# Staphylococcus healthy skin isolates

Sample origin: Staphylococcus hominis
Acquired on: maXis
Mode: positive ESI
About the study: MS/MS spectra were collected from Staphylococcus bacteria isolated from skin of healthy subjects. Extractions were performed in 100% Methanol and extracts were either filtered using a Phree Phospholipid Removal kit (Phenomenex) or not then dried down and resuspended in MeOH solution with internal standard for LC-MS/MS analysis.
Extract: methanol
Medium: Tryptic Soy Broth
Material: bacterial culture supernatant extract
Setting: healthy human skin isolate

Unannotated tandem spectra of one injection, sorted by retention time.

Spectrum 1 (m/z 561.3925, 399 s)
MZ  RA
203.103  0.184
223.885  0.100
235.073  0.149
238.106  0.094
262.903  0.149
293.193  0.401
527.062  0.162
552.973  0.175
558.454  0.123
561.399  1.000

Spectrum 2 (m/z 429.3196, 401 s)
MZ  RA
142.958  1.000
219.107  0.982
373.102  0.712
415.253  0.847
427.261  0.616

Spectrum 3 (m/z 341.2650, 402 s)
MZ  RA
158.056  0.114
321.148  0.102
341.261  1.000

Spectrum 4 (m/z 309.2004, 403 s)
MZ  RA
139.109  0.115
249.196  0.049
270.921  0.081
305.126  0.083
309.196  1.000

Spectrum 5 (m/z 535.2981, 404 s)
MZ  RA
115.074  0.177
164.929  0.144
177.042  0.146
195.008  0.260
239.081  0.135
263.108  0.113
269.042  0.116
341.303  0.453
515.218  0.138
535.291  1.000

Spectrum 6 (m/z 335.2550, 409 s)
MZ  RA
243.098  0.528
251.179  0.774
315.994  0.566
320.304  0.509
331.113  1.000
332.948  0.528

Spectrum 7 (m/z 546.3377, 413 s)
MZ  RA
263.045  0.318
264.039  0.149
271.090  0.126
319.106  0.625
375.105  0.151
375.169  0.759
431.237  0.398
432.234  0.199
487.297  1.000
488.296  0.579

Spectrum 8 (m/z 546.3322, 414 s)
MZ  RA
96.090  0.141
319.103  0.505
375.168  0.859
376.142  0.223
376.176  0.246
399.156  0.153
431.235  0.446
487.245  0.214
487.291  1.000
488.298  0.700

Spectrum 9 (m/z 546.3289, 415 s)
MZ  RA
246.925  0.121
263.045  0.338
319.106  0.159
375.172  0.641
376.165  0.171
431.240  0.171
487.297  1.000
488.297  0.393
489.292  0.100
509.257  0.111

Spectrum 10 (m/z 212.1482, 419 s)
MZ  RA
85.099  0.313
95.078  0.524
97.099  1.000
109.102  0.178
154.081  0.216
183.138  0.254

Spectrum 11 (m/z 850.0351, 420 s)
MZ  RA
193.997  0.149
299.909  0.128
358.923  0.083
422.337  0.073
545.944  0.077
566.930  0.091
631.262  0.093
675.956  0.133
808.007  1.000
809.000  0.181

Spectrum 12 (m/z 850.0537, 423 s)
MZ  RA
245.939  0.143
249.079  0.116
357.954  0.168
359.937  0.111
431.955  0.143
543.966  0.109
807.909  0.183
808.008  1.000
809.005  0.172
850.060  0.571
